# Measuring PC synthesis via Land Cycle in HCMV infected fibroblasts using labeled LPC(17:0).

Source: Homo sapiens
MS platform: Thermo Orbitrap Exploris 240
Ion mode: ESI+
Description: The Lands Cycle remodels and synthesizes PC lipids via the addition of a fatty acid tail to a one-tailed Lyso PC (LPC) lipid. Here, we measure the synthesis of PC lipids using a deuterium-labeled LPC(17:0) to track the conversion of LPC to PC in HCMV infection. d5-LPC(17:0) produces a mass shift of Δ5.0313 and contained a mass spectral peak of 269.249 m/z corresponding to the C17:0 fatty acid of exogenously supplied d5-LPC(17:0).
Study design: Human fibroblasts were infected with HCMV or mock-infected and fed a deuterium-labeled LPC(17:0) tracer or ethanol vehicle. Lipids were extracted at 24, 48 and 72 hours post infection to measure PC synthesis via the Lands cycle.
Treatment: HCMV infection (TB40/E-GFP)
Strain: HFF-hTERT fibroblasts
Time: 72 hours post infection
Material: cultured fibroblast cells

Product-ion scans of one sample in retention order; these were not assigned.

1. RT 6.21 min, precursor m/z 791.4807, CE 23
Product m/z  norm. int.
97.1079  1
184.0732  17
185.0773  2
202.0780  4
244.9763  1
435.1841  1
449.2022  2
606.5532  2
773.5874  2
791.4805  100

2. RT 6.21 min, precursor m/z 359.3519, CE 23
Product m/z  norm. int.
78.9910  15
79.0363  16
81.9606  15
89.9793  15
120.9255  17
170.0329  17
202.0775  100
350.2314  17

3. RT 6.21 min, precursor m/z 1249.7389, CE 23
Product m/z  norm. int.
202.0776  1
1249.7389  100

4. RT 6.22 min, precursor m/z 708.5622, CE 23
Product m/z  norm. int.
184.0733  7
202.0778  7
227.2006  100
314.0852  10
708.5625  15

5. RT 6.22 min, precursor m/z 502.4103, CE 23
Product m/z  norm. int.
167.0556  24
168.9641  16
171.2141  17
190.7816  16
202.0776  100
241.7585  16
281.0500  23
299.0615  39
326.9692  20
415.0386  31

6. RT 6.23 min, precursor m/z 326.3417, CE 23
Product m/z  norm. int.
51.0563  1
70.9739  1
123.9479  1
142.8859  1
202.0775  6
215.1694  1
219.8821  1
281.2500  1
301.8871  1
326.3418  100

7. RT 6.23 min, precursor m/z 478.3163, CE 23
Product m/z  norm. int.
54.3848  17
56.6391  18
59.3978  18
63.8360  17
125.6199  17
177.3295  17
202.0779  100
203.0813  24
213.4002  16
269.6865  17

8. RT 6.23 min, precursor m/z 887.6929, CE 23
Product m/z  norm. int.
130.8907  13
133.0860  20
184.0734  16
188.1274  15
202.0785  41
277.2165  26
462.5175  14
491.2878  22
603.4100  100
856.1374  18

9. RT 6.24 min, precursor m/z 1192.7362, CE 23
Product m/z  norm. int.
202.0777  4
900.6382  30
901.6412  100
902.6447  4
1148.7472  3
1192.7354  86

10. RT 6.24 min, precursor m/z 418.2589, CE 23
Product m/z  norm. int.
67.0442  22
68.9764  22
202.0770  100
208.0554  26
381.0610  22

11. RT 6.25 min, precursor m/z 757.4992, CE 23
Product m/z  norm. int.
299.0619  80
355.0696  39
415.0368  40
429.0880  42
431.2173  48
433.2328  97
445.2327  100
447.2484  50
503.1083  43
757.4958  55

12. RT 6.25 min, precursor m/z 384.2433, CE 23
Product m/z  norm. int.
61.8985  21
202.0776  100
209.9068  19
209.9884  18
220.0883  19
288.0395  19
322.9744  19

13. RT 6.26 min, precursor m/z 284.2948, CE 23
Product m/z  norm. int.
202.0772  1
284.2946  100

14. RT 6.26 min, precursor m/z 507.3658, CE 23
Product m/z  norm. int.
86.0149  1
122.8605  1
143.0291  1
202.0774  4
333.3004  1
507.3649  100

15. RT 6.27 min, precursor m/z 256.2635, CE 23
Product m/z  norm. int.
202.0777  1
256.2632  100

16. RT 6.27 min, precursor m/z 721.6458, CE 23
Product m/z  norm. int.
184.0733  17
185.0767  1
202.0777  2
203.0825  1
380.3154  3
467.3619  1
481.5685  1
504.1183  1
703.3350  1
721.6446  100

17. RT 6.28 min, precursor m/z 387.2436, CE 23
Product m/z  norm. int.
78.9754  28
202.0778  100
260.9618  28
263.8325  26

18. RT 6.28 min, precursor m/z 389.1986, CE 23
Product m/z  norm. int.
128.1088  5
147.1233  4
202.0777  18
296.0774  4
299.2283  4
299.8096  4
311.0107  4
317.2449  100
353.2216  6
389.1985  19

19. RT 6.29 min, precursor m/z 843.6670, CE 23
Product m/z  norm. int.
184.0732  9
202.0779  5
283.0188  10
339.2894  6
407.2555  7
447.2593  3
459.2483  28
505.2325  100
506.2350  8
559.3832  12

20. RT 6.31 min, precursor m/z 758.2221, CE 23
Product m/z  norm. int.
184.0732  38
281.0511  34
299.0615  100
355.0700  33
359.0283  33
415.0362  36
429.0884  51
433.2321  23
445.2317  22
503.1076  48

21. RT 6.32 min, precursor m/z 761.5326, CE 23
Product m/z  norm. int.
184.0732  100
202.0779  29
281.0518  14
299.0623  22
300.0613  11
301.0604  16
325.2738  27
339.2892  24
431.0868  12
504.1078  11

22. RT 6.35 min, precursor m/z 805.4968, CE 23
Product m/z  norm. int.
184.0734  11
185.0769  1
202.0779  1
298.2855  1
463.2186  1
481.2309  1
495.4896  1
787.5116  1
787.6075  1
805.4967  100

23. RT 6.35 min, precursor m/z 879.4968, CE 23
Product m/z  norm. int.
184.0733  2
202.0782  3
286.9903  17
521.4291  1
575.5058  1
593.5920  1
611.2563  1
811.5331  1
861.4792  1
879.4969  100

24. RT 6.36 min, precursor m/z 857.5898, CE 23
Product m/z  norm. int.
283.0188  100
575.5028  20
597.4850  9

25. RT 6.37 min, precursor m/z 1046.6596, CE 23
Product m/z  norm. int.
1046.6599  100

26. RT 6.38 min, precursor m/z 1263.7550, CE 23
Product m/z  norm. int.
202.0781  2
1263.7550  100

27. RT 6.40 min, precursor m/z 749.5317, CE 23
Product m/z  norm. int.
155.8417  4
184.0734  100
185.0768  7
189.2279  4
202.0779  20
204.9955  4
541.5317  4

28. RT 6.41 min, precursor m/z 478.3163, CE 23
Product m/z  norm. int.
58.9022  19
65.9200  24
132.9760  19
187.0142  17
202.0777  100
203.0819  27

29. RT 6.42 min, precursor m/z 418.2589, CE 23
Product m/z  norm. int.
56.4453  20
66.9631  20
71.6828  23
93.5387  21
100.0754  33
140.2204  23
168.6608  26
202.0775  100
286.4848  22

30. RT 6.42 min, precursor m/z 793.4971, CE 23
Product m/z  norm. int.
119.0668  1
163.9516  1
184.0733  24
202.0776  3
219.0366  1
253.0183  1
255.8955  1
302.3386  1
320.9948  1
793.4966  100

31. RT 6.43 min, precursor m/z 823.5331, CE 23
Product m/z  norm. int.
184.0733  68
202.0773  60
339.2903  38
387.2899  26
459.2476  16
484.2520  21
499.1318  17
563.5038  100
589.9460  13
823.5300  28

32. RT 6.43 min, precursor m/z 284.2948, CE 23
Product m/z  norm. int.
202.0777  1
284.2946  100

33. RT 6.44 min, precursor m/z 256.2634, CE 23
Product m/z  norm. int.
256.2632  100

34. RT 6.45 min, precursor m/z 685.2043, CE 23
Product m/z  norm. int.
184.0733  100
185.0773  18
202.0778  9
239.0949  9
355.0705  25
356.0703  26
359.0289  19
360.0293  17
429.0888  41
430.0896  62

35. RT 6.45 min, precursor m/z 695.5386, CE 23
Product m/z  norm. int.
184.0733  100
202.0779  2
695.5388  21

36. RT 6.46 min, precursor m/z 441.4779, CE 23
Product m/z  norm. int.
202.0777  100
310.3010  20
334.7915  19
397.4390  19
401.2617  18

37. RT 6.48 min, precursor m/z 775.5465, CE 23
Product m/z  norm. int.
99.8699  3
184.0733  100
185.0776  4
202.0780  14
290.2777  4
326.3636  3
339.2893  27
363.7809  3
541.7879  4
764.5498  3

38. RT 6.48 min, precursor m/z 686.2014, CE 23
Product m/z  norm. int.
184.0733  64
202.0777  21
355.0705  39
356.0708  19
357.0674  31
359.0282  22
361.0265  21
429.0892  43
430.0897  31
431.0869  100

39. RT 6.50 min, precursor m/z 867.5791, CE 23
Product m/z  norm. int.
106.9932  11
184.0733  42
191.9906  12
202.0776  47
286.9904  100
346.3782  11
529.2505  17
585.2771  18
590.5223  37
607.5532  14

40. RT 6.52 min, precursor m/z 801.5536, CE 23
Product m/z  norm. int.
184.0734  23
202.0782  3
219.1744  100
220.1783  3

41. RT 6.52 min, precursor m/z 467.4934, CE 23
Product m/z  norm. int.
61.9103  21
167.9547  22
202.0782  100
324.9710  28
457.3467  25

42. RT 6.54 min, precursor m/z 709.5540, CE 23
Product m/z  norm. int.
184.0733  100
709.5532  23

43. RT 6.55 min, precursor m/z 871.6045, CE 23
Product m/z  norm. int.
283.0190  100
589.5191  21
611.5012  13

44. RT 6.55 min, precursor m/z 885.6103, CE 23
Product m/z  norm. int.
102.1277  19
202.0776  1
283.0189  2
341.3051  1
625.5157  3
885.6111  100

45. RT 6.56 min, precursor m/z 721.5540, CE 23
Product m/z  norm. int.
184.0733  100
185.0770  3
721.5528  19

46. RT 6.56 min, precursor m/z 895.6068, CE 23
Product m/z  norm. int.
283.0189  100
327.2894  3
613.5188  18
635.5007  53
636.5054  4
653.5120  4

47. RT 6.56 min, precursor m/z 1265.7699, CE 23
Product m/z  norm. int.
202.0781  2
1265.7710  100

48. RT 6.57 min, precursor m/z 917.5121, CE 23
Product m/z  norm. int.
202.0779  2
286.9903  22
305.0000  1
604.4138  1
614.5246  1
647.2568  1
658.5423  1
917.5130  100

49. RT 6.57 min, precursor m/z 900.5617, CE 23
Product m/z  norm. int.
202.0775  7
265.0094  2
283.0190  100
286.9920  3
332.3202  3
618.5504  19
640.5327  56
641.5385  3
658.5446  3
900.5660  94

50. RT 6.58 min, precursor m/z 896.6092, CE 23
Product m/z  norm. int.
202.0782  3
283.0190  100
284.0226  13
327.2894  2
613.5196  3
614.5229  20
635.5007  9
636.5046  54
637.5077  3
654.5148  5

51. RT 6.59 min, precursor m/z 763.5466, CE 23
Product m/z  norm. int.
184.0734  100
185.0775  10
202.0783  13
203.0829  4
220.2339  4
339.2896  5
397.0370  5
538.2558  4
682.7720  4
763.5577  16

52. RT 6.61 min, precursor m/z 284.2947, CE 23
Product m/z  norm. int.
202.0780  1
284.2948  100

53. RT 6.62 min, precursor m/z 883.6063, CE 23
Product m/z  norm. int.
283.0190  100
327.2898  3
601.5186  19
623.5006  45
624.5045  4
641.5107  3

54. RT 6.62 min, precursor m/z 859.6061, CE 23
Product m/z  norm. int.
283.0189  100
577.5190  22
578.5238  2
599.5005  9

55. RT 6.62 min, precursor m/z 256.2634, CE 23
Product m/z  norm. int.
202.0780  1
256.2635  100

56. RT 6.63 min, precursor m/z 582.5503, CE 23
Product m/z  norm. int.
71.0855  1
81.0699  1
83.0856  1
95.0856  1
97.1013  1
109.1012  1
202.0778  1
251.2367  2
253.2530  1
582.5503  100

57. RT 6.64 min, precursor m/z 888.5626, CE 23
Product m/z  norm. int.
202.0778  6
283.0190  100
332.3212  2
606.5490  17
628.5330  62
629.5344  2
646.5450  3
888.5630  79

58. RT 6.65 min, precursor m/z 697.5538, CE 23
Product m/z  norm. int.
184.0733  100
697.5534  21

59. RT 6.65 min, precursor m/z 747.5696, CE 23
Product m/z  norm. int.
184.0732  100
563.5030  7
747.5692  19

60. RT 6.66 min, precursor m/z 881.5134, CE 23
Product m/z  norm. int.
102.1273  1
184.0728  1
205.9010  1
286.9902  18
305.0015  1
525.1894  1
611.2535  1
621.5720  1
690.8183  1
881.5123  100
